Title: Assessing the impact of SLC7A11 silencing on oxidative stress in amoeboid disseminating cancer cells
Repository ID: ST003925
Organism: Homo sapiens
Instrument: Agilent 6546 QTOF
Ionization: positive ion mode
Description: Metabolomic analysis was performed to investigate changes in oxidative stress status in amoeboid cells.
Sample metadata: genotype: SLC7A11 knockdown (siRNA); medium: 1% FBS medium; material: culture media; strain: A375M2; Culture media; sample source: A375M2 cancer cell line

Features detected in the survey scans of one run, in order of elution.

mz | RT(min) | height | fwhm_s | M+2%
274.038 | 6.92 | 5.1e4 | 6 | -
164.080 | 6.92 | 4.6e4 | 8 | -
120.054 | 6.92 | 3.9e4 | 8 | -
121.064 | 6.92 | 3.8e4 | 5 | -
108.055 | 6.92 | 3.0e4 | 8 | -
134.070 | 6.92 | 3.0e4 | 8 | -
105.044 | 6.92 | 2.9e4 | 5 | -
138.102 | 6.92 | 2.0e4 | 6 | -
139.049 | 6.92 | 1.9e4 | 8 | -
103.053 | 6.92 | 1.9e4 | 5 | -
137.059 | 6.92 | 1.8e4 | 5 | -
465.965 | 6.92 | 1.6e4 | 6 | -
230.048 | 6.92 | 1.5e4 | 7 | -
421.096 | 6.92 | 1.3e4 | 7 | -
193.106 | 6.92 | 1.2e4 | 9 | -
487.947 | 6.92 | 8.4e3 | 7 | -
471.075 | 6.92 | 8.3e3 | 5 | -
220.026 | 6.92 | 6.6e3 | 4 | -
107.048 | 6.94 | 2.6e4 | 5 | -
351.120 | 6.94 | 2.4e4 | 5 | -
118.064 | 6.94 | 2.4e4 | 5 | -
395.989 | 6.94 | 2.0e4 | 5 | -
482.213 | 6.94 | 1.3e4 | 5 | -
296.019 | 6.94 | 1.1e4 | 7 | -
204.061 | 6.94 | 1.1e4 | 4 | -
260.195 | 6.94 | 1.0e4 | 6 | -
107.059 | 6.94 | 9.5e3 | 8 | -
117.056 | 6.94 | 8.3e3 | 5 | -
471.980 | 6.94 | 7.8e3 | 5 | -
190.059 | 6.94 | 7.1e3 | 6 | -
113.070 | 6.94 | 6.6e3 | 13 | -
323.130 | 6.96 | 3.3e4 | 7 | -
208.067 | 6.96 | 1.9e4 | 7 | -
238.117 | 6.96 | 1.7e4 | 10 | -
284.123 | 6.96 | 1.5e4 | 10 | -
491.141 | 6.96 | 7.8e3 | 6 | -
319.077 | 6.96 | 6.9e3 | 7 | -
346.010 | 6.97 | 4.4e4 | 21 | -
432.235 | 6.97 | 3.9e4 | 6 | -
328.098 | 6.97 | 2.2e4 | 5 | -
330.200 | 6.97 | 2.0e4 | 5 | -
102.036 | 6.97 | 1.9e4 | 5 | -
427.180 | 6.97 | 1.7e4 | 6 | -
285.164 | 6.97 | 1.7e4 | 8 | -
449.161 | 6.97 | 1.4e4 | 6 | -
416.258 | 6.97 | 1.3e4 | 8 | -
170.047 | 6.97 | 1.1e4 | 21 | -
463.115 | 6.97 | 8.7e3 | 10 | -
574.217 | 6.97 | 8.5e3 | 5 | -
330.033 | 6.97 | 7.9e3 | 21 | -
499.085 | 6.97 | 7.4e3 | 9 | -
152.081 | 6.99 | 3.5e4 | 5 | -
276.093 | 6.99 | 2.6e4 | 7 | -
174.122 | 6.99 | 1.9e4 | 5 | -
124.036 | 6.99 | 1.0e4 | 9 | -
453.316 | 6.99 | 1.0e4 | 9 | -
529.995 | 6.99 | 8.6e3 | 9 | -
463.144 | 6.99 | 6.6e3 | 9 | -
441.162 | 7.01 | 4.5e4 | 6 | -
277.077 | 7.01 | 4.3e4 | 7 | -
182.043 | 7.01 | 3.0e4 | 5 | -
603.165 | 7.01 | 2.5e4 | 5 | -
241.153 | 7.01 | 2.4e4 | 16 | -
254.111 | 7.01 | 2.0e4 | 6 | -
249.053 | 7.01 | 1.1e4 | 8 | -
470.056 | 7.01 | 1.1e4 | 7 | -
484.123 | 7.01 | 1.1e4 | 6 | -
152.031 | 7.01 | 1.0e4 | 7 | -
102.054 | 7.01 | 1.0e4 | 8 | -
425.185 | 7.01 | 9.1e3 | 7 | -
683.976 | 7.01 | 8.4e3 | 8 | -
167.080 | 7.01 | 7.7e3 | 8 | -
143.080 | 7.02 | 4.6e4 | 8 | -
304.148 | 7.02 | 4.2e4 | 6 | -
326.130 | 7.02 | 4.0e4 | 7 | -
310.073 | 7.02 | 3.6e4 | 7 | -
587.199 | 7.02 | 3.1e4 | 5 | -
508.013 | 7.02 | 2.7e4 | 7 | -
492.047 | 7.02 | 2.3e4 | 7 | -
355.141 | 7.02 | 1.8e4 | 6 | -
757.146 | 7.02 | 1.7e4 | 5 | -
779.126 | 7.02 | 1.6e4 | 5 | -
136.038 | 7.02 | 1.3e4 | 6 | -
763.161 | 7.02 | 1.2e4 | 5 | -
609.182 | 7.02 | 1.2e4 | 5 | -
311.151 | 7.02 | 1.1e4 | 6 | -
852.299 | 7.02 | 1.1e4 | 4 | -
801.109 | 7.02 | 1.1e4 | 5 | -
514.029 | 7.02 | 1.0e4 | 8 | -
785.142 | 7.02 | 1.0e4 | 5 | -
244.127 | 7.02 | 9.4e3 | 6 | -
880.292 | 7.02 | 8.9e3 | 4 | -
332.190 | 7.02 | 8.8e3 | 14 | -
175.106 | 7.02 | 8.8e3 | 6 | -
661.994 | 7.02 | 8.7e3 | 7 | -
668.009 | 7.02 | 8.2e3 | 5 | -
523.980 | 7.02 | 7.9e3 | 7 | -
151.047 | 7.02 | 7.6e3 | 7 | -
266.079 | 7.02 | 7.5e3 | 10 | -
490.111 | 7.02 | 7.4e3 | 6 | -
